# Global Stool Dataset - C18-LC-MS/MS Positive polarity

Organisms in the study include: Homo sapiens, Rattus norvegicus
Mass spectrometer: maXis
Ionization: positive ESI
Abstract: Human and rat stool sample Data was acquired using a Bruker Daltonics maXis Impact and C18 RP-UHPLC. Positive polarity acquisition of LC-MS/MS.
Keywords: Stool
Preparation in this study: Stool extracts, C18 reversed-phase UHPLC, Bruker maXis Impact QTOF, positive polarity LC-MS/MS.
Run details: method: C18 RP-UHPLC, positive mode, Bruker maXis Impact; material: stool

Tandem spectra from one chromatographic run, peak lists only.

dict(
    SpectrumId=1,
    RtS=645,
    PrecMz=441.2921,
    peak_list={133.1001: 30, 140.0701: 15, 149.1301: 18, 150.1323: 15, 159.1133: 15, 165.0901: 20, 393.2021: 14, 422.2633: 20, 423.2680: 16, 441.2919: 100}
)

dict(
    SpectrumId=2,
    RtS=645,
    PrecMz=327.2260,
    peak_list={93.8648: 10, 122.0690: 10, 127.1410: 9, 186.2254: 9, 219.0964: 10, 243.1113: 9, 275.0785: 9, 280.1157: 9, 305.2262: 10, 327.2252: 100}
)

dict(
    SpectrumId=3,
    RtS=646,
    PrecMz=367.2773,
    peak_list={98.9749: 25, 151.0193: 13, 188.0950: 19, 198.1204: 16, 223.0807: 15, 255.0438: 14, 291.0795: 16, 321.2712: 20, 327.2256: 26, 367.2765: 100}
)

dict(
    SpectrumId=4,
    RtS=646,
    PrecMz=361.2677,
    peak_list={95.0490: 9, 95.0854: 10, 98.9737: 13, 107.0890: 11, 109.0997: 10, 168.1171: 13, 177.1207: 11, 189.1191: 12, 335.2237: 11, 361.2661: 100}
)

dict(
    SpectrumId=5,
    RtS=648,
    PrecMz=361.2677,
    peak_list={95.0870: 11, 98.9743: 23, 116.0293: 10, 150.1053: 9, 160.1127: 10, 177.1180: 14, 189.1169: 27, 198.1228: 14, 359.2597: 10, 361.2655: 100}
)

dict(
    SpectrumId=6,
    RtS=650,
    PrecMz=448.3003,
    peak_list={132.0421: 6, 134.0591: 5, 160.0368: 25, 178.0470: 49, 196.0576: 100, 197.0593: 13, 220.0576: 6, 330.2382: 11, 348.2490: 15, 448.3010: 29}
)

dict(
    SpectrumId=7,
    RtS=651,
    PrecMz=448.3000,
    peak_list={134.0580: 9, 160.0364: 30, 178.0476: 45, 179.0505: 9, 196.0574: 100, 197.0584: 11, 220.0585: 10, 330.2366: 13, 348.2502: 18, 448.2991: 43}
)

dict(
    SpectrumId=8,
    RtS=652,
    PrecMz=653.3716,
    peak_list={134.0578: 34, 160.0370: 100, 178.0479: 82, 238.0676: 67, 301.1349: 34, 377.2576: 35, 400.2814: 86, 422.2968: 42, 440.3102: 32, 500.3277: 36}
)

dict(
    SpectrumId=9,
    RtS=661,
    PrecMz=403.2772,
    peak_list={123.0793: 4, 133.0992: 2, 151.0731: 100, 152.0760: 6, 175.1057: 2, 177.0891: 5, 191.1044: 12, 205.1192: 3, 387.2802: 2, 403.2788: 11}
)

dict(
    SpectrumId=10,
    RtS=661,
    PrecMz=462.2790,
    peak_list={132.0422: 17, 134.0582: 23, 144.0532: 5, 160.0374: 100, 161.0408: 9, 178.0475: 48, 179.0503: 5, 196.0578: 14, 238.0682: 35, 239.0713: 5}
)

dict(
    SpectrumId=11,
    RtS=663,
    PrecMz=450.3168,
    peak_list={132.0426: 5, 134.0588: 8, 135.0305: 3, 153.0403: 6, 160.0376: 33, 161.0411: 4, 178.0475: 52, 179.0511: 8, 196.0579: 100, 197.0605: 7}
)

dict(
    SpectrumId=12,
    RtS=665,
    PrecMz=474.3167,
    peak_list={132.0425: 7, 134.0578: 11, 135.0306: 8, 136.0605: 5, 160.0375: 28, 178.0475: 52, 179.0496: 7, 196.0583: 100, 197.0611: 15, 412.3160: 6}
)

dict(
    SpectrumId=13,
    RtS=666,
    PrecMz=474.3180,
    peak_list={132.0440: 6, 134.0580: 10, 153.0398: 4, 160.0372: 28, 178.0485: 43, 179.0533: 5, 196.0587: 100, 197.0612: 12, 456.3080: 4, 474.3185: 10}
)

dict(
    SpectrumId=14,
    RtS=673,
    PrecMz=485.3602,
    peak_list={134.0588: 27, 160.0401: 100, 178.0504: 46, 196.0597: 27, 238.0709: 45, 328.2272: 74, 346.2377: 84, 368.2592: 26, 386.2693: 62, 428.2786: 17}
)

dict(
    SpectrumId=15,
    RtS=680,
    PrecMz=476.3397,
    peak_list={132.0443: 5, 134.0604: 9, 135.0313: 2, 153.0429: 4, 160.0398: 35, 161.0433: 3, 178.0508: 49, 179.0534: 5, 196.0615: 100, 197.0644: 11}
)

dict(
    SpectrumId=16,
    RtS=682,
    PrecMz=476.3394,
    peak_list={132.0454: 7, 134.0604: 8, 135.0317: 2, 153.0425: 4, 160.0397: 31, 161.0427: 2, 178.0505: 48, 179.0530: 5, 196.0613: 100, 197.0642: 10}
)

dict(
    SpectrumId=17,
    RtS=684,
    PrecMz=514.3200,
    peak_list={134.0605: 31, 160.0402: 100, 178.0506: 54, 238.0722: 53, 354.2444: 32, 372.2551: 89, 373.2587: 21, 412.2869: 62, 454.2962: 16, 514.3191: 53}
)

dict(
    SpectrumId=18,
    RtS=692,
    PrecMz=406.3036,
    peak_list={95.0855: 31, 121.0985: 37, 142.9789: 28, 167.0064: 33, 176.9960: 25, 179.0506: 29, 203.0131: 25, 345.2726: 38, 373.1844: 50, 406.3021: 100}
)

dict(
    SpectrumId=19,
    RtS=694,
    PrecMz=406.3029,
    peak_list={92.0572: 30, 123.1198: 41, 136.0393: 43, 149.1428: 31, 154.9960: 37, 334.1904: 27, 345.2798: 49, 346.2805: 28, 373.2014: 33, 406.3030: 100}
)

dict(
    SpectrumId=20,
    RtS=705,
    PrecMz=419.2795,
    peak_list={110.1074: 11, 121.1013: 13, 135.1182: 18, 136.0388: 11, 152.0335: 11, 154.0505: 14, 218.0815: 12, 222.0773: 14, 417.3912: 13, 419.2788: 100}
)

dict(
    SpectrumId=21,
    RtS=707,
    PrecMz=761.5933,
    peak_list={377.2681: 7, 379.2842: 52, 380.2867: 12, 381.2889: 3, 403.2828: 3, 405.3001: 100, 406.3030: 23, 407.3053: 4}
)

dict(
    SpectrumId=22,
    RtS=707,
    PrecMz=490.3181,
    peak_list={134.0592: 20, 160.0401: 81, 165.0929: 23, 178.0501: 53, 238.0723: 41, 330.2442: 48, 348.2546: 100, 349.2588: 25, 388.2864: 42, 490.3197: 37}
)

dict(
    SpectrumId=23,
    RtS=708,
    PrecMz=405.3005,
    peak_list={131.1390: 5, 187.0922: 5, 270.2387: 4, 280.1138: 5, 320.1959: 6, 337.2079: 7, 388.2750: 5, 397.7639: 4, 403.2837: 81, 405.2973: 100}
)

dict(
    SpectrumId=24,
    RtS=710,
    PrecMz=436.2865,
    peak_list={198.0558: 60, 200.0698: 21, 212.0708: 64, 216.0671: 100, 230.0834: 34, 238.0852: 35, 282.1427: 18, 418.2807: 92, 419.2775: 30, 436.2856: 58}
)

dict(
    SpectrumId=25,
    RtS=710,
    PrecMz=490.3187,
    peak_list={134.0605: 32, 160.0400: 82, 165.0921: 29, 178.0502: 58, 238.0726: 63, 330.2439: 65, 348.2553: 100, 349.2616: 37, 388.2859: 57, 490.3188: 51}
)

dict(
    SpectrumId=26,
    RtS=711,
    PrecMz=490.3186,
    peak_list={134.0614: 27, 160.0396: 74, 178.0499: 35, 196.0607: 16, 238.0717: 46, 330.2445: 54, 348.2549: 100, 349.2578: 24, 388.2854: 48, 490.3164: 49}
)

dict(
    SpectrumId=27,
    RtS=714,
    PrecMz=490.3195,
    peak_list={134.0605: 26, 160.0396: 100, 178.0505: 60, 196.0615: 15, 238.0722: 51, 330.2441: 36, 348.2551: 82, 349.2573: 15, 388.2867: 37, 490.3210: 23}
)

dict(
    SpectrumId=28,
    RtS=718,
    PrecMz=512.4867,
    peak_list={95.0864: 5, 109.1014: 4, 121.1025: 5, 135.1180: 7, 149.1335: 5, 160.0407: 4, 236.2389: 79, 237.2420: 11, 414.3047: 7, 512.4865: 100}
)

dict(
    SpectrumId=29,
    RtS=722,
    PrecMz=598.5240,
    peak_list={121.0996: 2, 135.1184: 2, 178.0884: 2, 321.2810: 2, 375.1982: 2, 446.3267: 2, 580.5139: 19, 581.5167: 8, 582.5212: 3, 598.5237: 100}
)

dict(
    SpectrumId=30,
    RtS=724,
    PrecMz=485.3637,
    peak_list={132.0451: 5, 134.0614: 7, 160.0401: 18, 178.0513: 15, 210.2229: 12, 212.2392: 11, 236.2391: 15, 238.0704: 8, 348.2538: 4, 485.3629: 100}
)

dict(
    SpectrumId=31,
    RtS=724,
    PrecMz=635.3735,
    peak_list={160.0411: 24, 178.0487: 25, 400.3234: 66, 422.3091: 34, 424.3219: 27, 440.3158: 49, 482.3312: 23, 617.3629: 39, 618.3661: 24, 635.3732: 100}
)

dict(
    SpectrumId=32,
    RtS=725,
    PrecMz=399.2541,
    peak_list={133.1056: 8, 135.1171: 9, 159.1174: 12, 185.0482: 8, 294.2272: 7, 331.8261: 7, 340.3024: 19, 358.3144: 14, 396.3309: 8, 399.2521: 100}
)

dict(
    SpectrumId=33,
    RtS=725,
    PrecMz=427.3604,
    peak_list={149.0995: 14, 165.0924: 100, 166.0964: 23, 175.1109: 20, 177.0923: 17, 177.1309: 9, 203.1086: 12, 205.1210: 15, 231.1361: 13, 370.2432: 10}
)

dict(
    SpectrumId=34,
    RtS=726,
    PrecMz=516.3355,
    peak_list={132.0452: 17, 134.0608: 25, 160.0407: 100, 161.0434: 16, 178.0511: 44, 196.0611: 15, 238.0729: 45, 374.2713: 21, 414.3033: 20, 516.3383: 19}
)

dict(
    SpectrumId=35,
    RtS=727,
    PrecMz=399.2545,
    peak_list={123.0860: 10, 176.1166: 11, 195.0780: 12, 209.1194: 11, 219.2184: 20, 331.9566: 14, 340.3007: 17, 382.2675: 11, 382.3116: 13, 399.2544: 100}
)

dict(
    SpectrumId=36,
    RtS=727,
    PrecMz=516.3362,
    peak_list={134.0609: 30, 160.0403: 100, 178.0512: 48, 196.0614: 12, 238.0728: 55, 239.0763: 11, 356.2617: 17, 374.2705: 41, 414.3028: 22, 516.3364: 17}
)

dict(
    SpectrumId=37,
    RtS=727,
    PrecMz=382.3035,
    peak_list={95.0870: 39, 105.0709: 64, 109.1019: 47, 118.0852: 35, 121.1040: 72, 135.1207: 42, 149.1303: 31, 214.2537: 53, 252.1492: 34, 382.3064: 100}
)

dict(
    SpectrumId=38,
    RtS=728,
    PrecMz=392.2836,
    peak_list={108.0451: 13, 109.1019: 4, 110.0610: 6, 136.0406: 100, 137.0430: 7, 138.0544: 4, 154.0508: 7, 164.0364: 4, 374.2722: 21, 392.2834: 57}
)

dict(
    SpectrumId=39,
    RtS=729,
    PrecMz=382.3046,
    peak_list={95.0503: 76, 105.0710: 50, 109.1052: 72, 118.0834: 85, 135.1180: 72, 145.1009: 89, 147.1159: 68, 214.2533: 100, 320.2624: 86, 382.3068: 86}
)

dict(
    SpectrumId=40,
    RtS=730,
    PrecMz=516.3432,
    peak_list={132.0464: 26, 134.0624: 66, 144.0574: 9, 160.0436: 100, 161.0447: 28, 178.0534: 92, 179.0555: 12, 196.0633: 33, 238.0759: 69, 239.0777: 17}
)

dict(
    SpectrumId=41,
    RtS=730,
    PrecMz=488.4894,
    peak_list={134.0621: 14, 160.0412: 48, 178.0521: 30, 196.0615: 6, 212.2398: 100, 213.2429: 18, 236.2396: 35, 237.2431: 6, 238.0746: 20, 488.4884: 86}
)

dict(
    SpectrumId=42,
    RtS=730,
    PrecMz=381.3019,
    peak_list={95.0835: 17, 100.0835: 12, 110.0581: 12, 113.0645: 20, 118.0874: 26, 135.1152: 18, 147.1141: 15, 165.1689: 14, 319.2687: 21, 381.3024: 100}
)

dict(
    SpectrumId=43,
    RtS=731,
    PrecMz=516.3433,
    peak_list={132.0470: 60, 134.0635: 95, 144.0578: 23, 160.0456: 100, 161.0455: 77, 178.0550: 100, 179.0559: 33, 196.0641: 82, 238.0773: 86, 239.0786: 46}
)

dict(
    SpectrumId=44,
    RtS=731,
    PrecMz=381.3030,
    peak_list={95.0488: 9, 95.0875: 15, 113.0602: 10, 121.1034: 16, 155.1485: 9, 158.1039: 9, 177.1639: 8, 219.2121: 11, 341.2327: 8, 381.3029: 100}
)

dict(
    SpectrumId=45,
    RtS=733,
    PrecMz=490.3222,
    peak_list={134.0615: 25, 160.0409: 58, 178.0517: 34, 212.2404: 48, 238.0739: 38, 330.2467: 70, 348.2578: 100, 349.2603: 27, 388.2900: 27, 488.4884: 41}
)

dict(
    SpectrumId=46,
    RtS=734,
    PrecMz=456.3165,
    peak_list={132.0454: 15, 134.0625: 16, 136.0408: 28, 166.0515: 16, 202.0899: 80, 256.1743: 22, 354.2474: 29, 355.2468: 17, 372.2566: 100, 373.2610: 32}
)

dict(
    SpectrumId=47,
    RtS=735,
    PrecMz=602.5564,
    peak_list={134.0623: 21, 160.0391: 29, 178.0500: 37, 237.0619: 16, 238.0748: 14, 454.4441: 16, 456.4591: 15, 568.4238: 20, 600.5421: 42, 602.5519: 100}
)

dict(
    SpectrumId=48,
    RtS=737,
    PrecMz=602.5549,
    peak_list={134.0615: 40, 160.0412: 82, 178.0512: 100, 196.0599: 28, 220.0608: 34, 238.0740: 95, 260.0936: 28, 278.1062: 70, 600.5416: 73, 602.5522: 48}
)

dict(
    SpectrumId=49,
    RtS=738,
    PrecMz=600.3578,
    peak_list={134.0600: 32, 160.0406: 100, 161.0437: 24, 178.0502: 59, 196.0605: 38, 200.0729: 33, 220.0629: 48, 238.0731: 78, 278.1047: 39, 598.5244: 52}
)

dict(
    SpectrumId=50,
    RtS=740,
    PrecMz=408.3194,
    peak_list={121.0894: 35, 146.0015: 36, 208.0601: 33, 278.2864: 100, 370.2818: 44, 388.2834: 38, 393.0720: 44, 406.2997: 62, 406.3373: 44, 408.3190: 100}
)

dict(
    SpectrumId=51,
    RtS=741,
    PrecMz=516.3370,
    peak_list={132.0452: 10, 134.0611: 25, 160.0407: 100, 161.0437: 10, 178.0511: 44, 179.0540: 5, 196.0619: 10, 238.0732: 42, 238.2534: 5, 514.5018: 8}
)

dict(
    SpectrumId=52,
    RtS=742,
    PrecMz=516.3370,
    peak_list={132.0457: 10, 134.0606: 25, 160.0405: 100, 161.0431: 10, 178.0512: 52, 196.0616: 11, 238.0728: 48, 238.2544: 8, 374.2719: 8, 514.5021: 16}
)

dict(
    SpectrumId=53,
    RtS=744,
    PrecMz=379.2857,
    peak_list={117.0746: 5, 187.0111: 5, 196.0667: 5, 279.2676: 4, 282.2777: 5, 313.2078: 6, 316.3026: 6, 317.3016: 6, 377.3276: 12, 379.2826: 100}
)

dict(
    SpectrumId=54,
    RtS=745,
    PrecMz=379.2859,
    peak_list={95.0863: 6, 109.1067: 6, 109.1254: 5, 121.1049: 8, 130.0672: 6, 153.1558: 5, 279.2670: 9, 297.2768: 12, 377.3279: 7, 379.2843: 100}
)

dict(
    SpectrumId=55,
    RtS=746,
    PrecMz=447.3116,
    peak_list={109.1026: 6, 149.1336: 6, 151.0748: 13, 166.0927: 6, 196.0608: 6, 257.2025: 6, 287.2814: 7, 387.2900: 14, 388.2939: 7, 447.3111: 100}
)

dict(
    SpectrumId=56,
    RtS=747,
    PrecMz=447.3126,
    peak_list={95.0855: 5, 135.0307: 5, 135.1144: 5, 153.0444: 5, 160.0385: 4, 161.1300: 3, 165.0944: 4, 305.2817: 5, 387.2884: 19, 447.3119: 100}
)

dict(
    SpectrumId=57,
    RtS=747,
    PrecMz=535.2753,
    peak_list={135.1195: 5, 236.2386: 12, 354.2438: 5, 372.2556: 22, 435.2576: 7, 447.2229: 7, 506.2311: 5, 507.2812: 9, 509.2940: 9, 535.2749: 100}
)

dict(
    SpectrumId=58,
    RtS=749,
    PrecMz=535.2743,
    peak_list={236.2388: 77, 237.2405: 16, 354.2437: 10, 372.2563: 28, 435.2609: 10, 447.2205: 9, 507.2815: 15, 508.2823: 8, 509.2919: 9, 535.2741: 100}
)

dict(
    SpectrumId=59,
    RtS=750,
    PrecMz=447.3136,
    peak_list={136.0380: 1, 147.1206: 1, 165.0928: 1, 175.1479: 1, 178.0513: 2, 288.2696: 1, 387.2888: 11, 388.2929: 3, 445.4590: 1, 447.3123: 100}
)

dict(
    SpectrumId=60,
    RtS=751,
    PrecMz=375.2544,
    peak_list={140.9993: 9, 159.9855: 9, 181.0950: 12, 199.1574: 9, 210.0979: 10, 330.2426: 10, 336.1799: 10, 355.1983: 10, 357.3338: 9, 375.2541: 100}
)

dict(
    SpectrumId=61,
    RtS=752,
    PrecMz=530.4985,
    peak_list={174.0528: 5, 192.0649: 11, 210.0758: 9, 210.2251: 6, 234.0782: 30, 235.0800: 10, 252.0894: 100, 252.2345: 48, 253.0932: 14, 530.4979: 66}
)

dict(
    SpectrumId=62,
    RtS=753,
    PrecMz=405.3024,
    peak_list={108.0452: 5, 136.0397: 14, 137.0442: 4, 342.3177: 7, 343.3220: 6, 360.3268: 13, 361.3349: 4, 403.2817: 5, 403.3412: 4, 405.3017: 100}
)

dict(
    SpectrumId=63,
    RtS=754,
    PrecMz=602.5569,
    peak_list={160.0391: 6, 456.3149: 4, 581.5564: 7, 582.5588: 8, 585.4475: 18, 586.4517: 6, 587.4537: 10, 599.5223: 10, 600.5415: 15, 602.5558: 100}
)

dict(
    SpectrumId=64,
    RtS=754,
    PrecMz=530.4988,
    peak_list={160.0396: 12, 210.2240: 7, 234.0786: 19, 238.0733: 11, 252.0886: 47, 252.2343: 38, 253.2358: 7, 278.2488: 6, 414.3051: 7, 530.4982: 100}
)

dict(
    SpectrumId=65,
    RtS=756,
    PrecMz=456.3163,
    peak_list={104.0503: 7, 132.0456: 38, 134.0612: 17, 136.0401: 5, 144.0573: 8, 153.0437: 7, 160.0410: 100, 161.0435: 10, 176.0721: 8, 178.0517: 39}
)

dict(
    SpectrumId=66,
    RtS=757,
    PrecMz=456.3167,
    peak_list={104.0507: 9, 132.0460: 31, 134.0612: 20, 136.0400: 4, 144.0571: 9, 153.0431: 6, 160.0411: 100, 161.0432: 9, 176.0720: 10, 178.0517: 28}
)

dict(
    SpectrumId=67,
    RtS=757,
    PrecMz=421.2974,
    peak_list={125.0213: 22, 169.0176: 14, 327.7230: 9, 350.2642: 9, 361.2765: 21, 362.2753: 10, 364.4067: 11, 391.3224: 9, 419.2939: 12, 421.2963: 100}
)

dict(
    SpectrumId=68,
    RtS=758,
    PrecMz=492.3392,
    peak_list={132.0460: 11, 134.0617: 28, 144.0571: 4, 160.0414: 100, 161.0441: 10, 178.0520: 51, 179.0545: 4, 196.0624: 12, 238.0735: 43, 239.0766: 5}
)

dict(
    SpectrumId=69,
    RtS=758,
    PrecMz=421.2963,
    peak_list={125.0217: 20, 160.0409: 15, 161.0811: 14, 196.0615: 18, 330.2464: 17, 334.7007: 14, 361.2738: 36, 362.2687: 30, 419.2837: 15, 421.2957: 100}
)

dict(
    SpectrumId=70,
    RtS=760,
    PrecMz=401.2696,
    peak_list={121.0987: 14, 132.0790: 14, 160.0429: 11, 204.1846: 11, 285.2078: 11, 300.1867: 10, 340.2973: 17, 342.3174: 46, 399.3456: 14, 401.2676: 100}
)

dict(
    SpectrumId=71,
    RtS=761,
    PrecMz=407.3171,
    peak_list={48.9979: 18, 171.0937: 17, 190.9957: 20, 266.2881: 17, 331.1609: 16, 361.3311: 17, 364.2496: 19, 393.0724: 17, 405.3028: 44, 407.3188: 100}
)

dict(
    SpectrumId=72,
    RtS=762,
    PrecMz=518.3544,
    peak_list={132.0459: 9, 134.0616: 27, 144.0571: 3, 160.0415: 100, 161.0441: 8, 178.0521: 45, 179.0549: 4, 196.0627: 12, 238.0742: 51, 239.0767: 6}
)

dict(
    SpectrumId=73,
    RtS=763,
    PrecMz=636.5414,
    peak_list={358.3184: 1, 360.3284: 1, 484.3438: 1, 576.5184: 19, 577.5244: 8, 578.5237: 3, 619.5357: 1, 622.5612: 2, 634.5198: 1, 636.5419: 100}
)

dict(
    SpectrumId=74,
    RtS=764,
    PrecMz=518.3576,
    peak_list={132.0462: 12, 134.0620: 35, 144.0573: 5, 160.0423: 100, 161.0446: 14, 178.0526: 64, 179.0552: 6, 196.0627: 16, 238.0748: 57, 239.0773: 8}
)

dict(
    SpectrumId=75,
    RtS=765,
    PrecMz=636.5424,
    peak_list={160.0398: 1, 196.0591: 1, 401.3242: 1, 402.3318: 1, 576.5203: 9, 577.5231: 4, 578.5325: 2, 622.5605: 2, 634.5341: 2, 636.5422: 100}
)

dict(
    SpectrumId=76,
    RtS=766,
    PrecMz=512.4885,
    peak_list={105.0713: 1, 132.0488: 2, 134.0608: 6, 160.0412: 14, 178.0524: 9, 196.0623: 5, 236.2385: 2, 238.0719: 8, 454.4086: 6, 512.4889: 100}
)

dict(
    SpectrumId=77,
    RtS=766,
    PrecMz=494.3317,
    peak_list={135.1193: 34, 136.0413: 37, 160.0403: 64, 163.1503: 27, 178.0539: 25, 238.0738: 22, 241.1931: 22, 323.2770: 23, 341.2870: 33, 494.3314: 100}
)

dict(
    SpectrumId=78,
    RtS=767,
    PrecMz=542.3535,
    peak_list={134.0623: 24, 160.0409: 93, 162.0550: 80, 178.0518: 42, 180.0678: 100, 202.0875: 18, 220.0986: 62, 238.0731: 56, 482.3276: 18, 542.3514: 37}
)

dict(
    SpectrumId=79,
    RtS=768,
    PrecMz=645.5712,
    peak_list={102.0560: 100, 103.0578: 23, 230.0841: 63, 370.3541: 27, 410.2719: 24, 412.2861: 94, 418.2715: 23, 436.2895: 53, 643.4864: 43, 645.5764: 78}
)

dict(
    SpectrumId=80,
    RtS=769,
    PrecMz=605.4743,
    peak_list={315.2356: 5, 490.3207: 4, 585.4500: 5, 586.4471: 4, 587.4634: 79, 587.5382: 4, 588.4662: 31, 589.4759: 10, 590.4744: 5, 605.4745: 100}
)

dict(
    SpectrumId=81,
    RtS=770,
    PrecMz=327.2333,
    peak_list={121.1009: 20, 132.9970: 14, 147.1043: 16, 174.0656: 13, 229.1743: 17, 238.8844: 25, 254.1997: 16, 257.2544: 13, 324.1382: 13, 327.2324: 100}
)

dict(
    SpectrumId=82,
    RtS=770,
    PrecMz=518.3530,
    peak_list={132.0447: 15, 134.0613: 33, 160.0411: 100, 178.0517: 56, 196.0616: 15, 238.0740: 54, 358.2766: 14, 376.2886: 22, 416.3208: 13, 518.3529: 11}
)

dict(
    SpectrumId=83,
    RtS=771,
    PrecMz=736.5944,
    peak_list={102.0558: 37, 180.1037: 63, 301.1582: 100, 303.1742: 35, 450.3055: 47, 721.5965: 19, 722.5815: 22, 733.5591: 49, 734.5627: 62, 736.5925: 74}
)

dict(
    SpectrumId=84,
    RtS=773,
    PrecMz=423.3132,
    peak_list={95.0872: 15, 97.1028: 11, 121.1009: 13, 135.1188: 13, 159.1162: 14, 161.1337: 15, 231.2100: 12, 296.1545: 12, 366.3155: 19, 423.3105: 100}
)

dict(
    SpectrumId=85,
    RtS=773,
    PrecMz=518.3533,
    peak_list={132.0463: 12, 134.0619: 28, 160.0407: 100, 161.0440: 9, 178.0520: 67, 196.0628: 31, 238.0741: 50, 358.2774: 14, 376.2878: 32, 518.3518: 10}
)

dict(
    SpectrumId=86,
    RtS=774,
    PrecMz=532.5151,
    peak_list={212.2381: 5, 254.2503: 51, 255.2524: 12, 364.3062: 6, 372.2596: 3, 382.3141: 4, 470.3673: 13, 471.3714: 8, 530.3901: 9, 532.5143: 100}
)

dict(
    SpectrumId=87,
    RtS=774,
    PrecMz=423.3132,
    peak_list={109.1034: 13, 136.0430: 21, 137.1335: 13, 143.0820: 14, 359.2097: 11, 366.3226: 18, 385.2908: 13, 421.2777: 15, 421.3201: 16, 423.3116: 100}
)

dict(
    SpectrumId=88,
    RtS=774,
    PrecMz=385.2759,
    peak_list={113.0609: 61, 158.0953: 42, 172.1136: 44, 262.1799: 47, 272.2043: 61, 276.1926: 38, 286.2190: 100, 305.2860: 82, 382.3132: 84, 383.3235: 52}
)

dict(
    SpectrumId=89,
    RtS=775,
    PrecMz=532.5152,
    peak_list={212.2392: 10, 236.2393: 4, 254.2503: 67, 255.2556: 11, 303.2683: 4, 320.2992: 4, 470.3705: 6, 472.3301: 3, 530.3896: 4, 532.5150: 100}
)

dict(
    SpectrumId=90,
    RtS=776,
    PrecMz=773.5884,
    peak_list={358.3138: 25, 360.3304: 38, 382.3143: 20, 400.3263: 100, 401.3271: 19, 414.2681: 26, 578.5356: 47, 579.5400: 19, 771.5755: 94, 773.5903: 93}
)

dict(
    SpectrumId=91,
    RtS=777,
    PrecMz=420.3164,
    peak_list={108.0459: 10, 109.1020: 6, 110.0625: 6, 136.0409: 100, 137.0448: 9, 154.0511: 11, 164.0355: 6, 377.3305: 5, 402.3040: 30, 420.3158: 72}
)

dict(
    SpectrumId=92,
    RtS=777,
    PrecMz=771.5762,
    peak_list={358.3138: 15, 360.3294: 34, 382.3146: 17, 400.3255: 92, 401.3289: 17, 414.2675: 13, 416.2827: 10, 578.5359: 32, 579.5389: 10, 771.5753: 100}
)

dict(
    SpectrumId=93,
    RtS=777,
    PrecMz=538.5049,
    peak_list={160.0387: 2, 196.0670: 2, 236.2399: 2, 237.2475: 2, 372.2572: 2, 426.3406: 2, 469.2563: 2, 536.3379: 2, 536.4848: 2, 538.5054: 100}
)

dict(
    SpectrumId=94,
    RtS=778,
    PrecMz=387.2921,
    peak_list={146.0980: 24, 258.1902: 34, 286.2177: 28, 300.2374: 42, 304.2307: 25, 326.2506: 34, 372.2551: 27, 382.3110: 44, 383.3223: 28, 387.2937: 100}
)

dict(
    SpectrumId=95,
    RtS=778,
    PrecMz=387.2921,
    peak_list={146.0978: 31, 160.0403: 31, 286.2179: 38, 290.2072: 52, 300.2319: 49, 314.2524: 40, 326.2474: 31, 382.3185: 61, 383.3162: 36, 387.2921: 100}
)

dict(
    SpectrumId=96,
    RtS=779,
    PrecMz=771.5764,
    peak_list={358.3163: 21, 360.3301: 34, 382.3163: 19, 400.3252: 100, 401.3297: 21, 414.2695: 13, 416.2820: 11, 578.5347: 34, 579.5388: 11, 771.5760: 80}
)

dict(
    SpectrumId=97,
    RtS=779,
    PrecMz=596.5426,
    peak_list={236.2351: 5, 504.4622: 6, 516.4615: 13, 534.4733: 49, 535.4762: 23, 536.4828: 7, 576.4935: 7, 578.5366: 7, 594.4953: 91, 596.5452: 100}
)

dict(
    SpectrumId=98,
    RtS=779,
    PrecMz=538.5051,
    peak_list={160.0422: 3, 161.0487: 2, 236.2393: 2, 237.2444: 2, 282.2822: 2, 415.2226: 2, 426.3413: 3, 464.3266: 3, 536.4869: 3, 538.5048: 100}
)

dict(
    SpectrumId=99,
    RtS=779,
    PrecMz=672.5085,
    peak_list={437.2970: 4, 594.4969: 13, 595.5024: 4, 612.5100: 6, 616.5132: 4, 654.4943: 55, 655.4998: 36, 656.4963: 6, 670.5793: 4, 672.5070: 100}
)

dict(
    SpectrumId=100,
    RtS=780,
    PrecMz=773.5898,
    peak_list={358.3133: 31, 360.3294: 49, 382.3153: 21, 400.3253: 82, 401.3276: 27, 414.2684: 29, 578.5350: 60, 579.5379: 20, 771.5756: 100, 773.5901: 93}
)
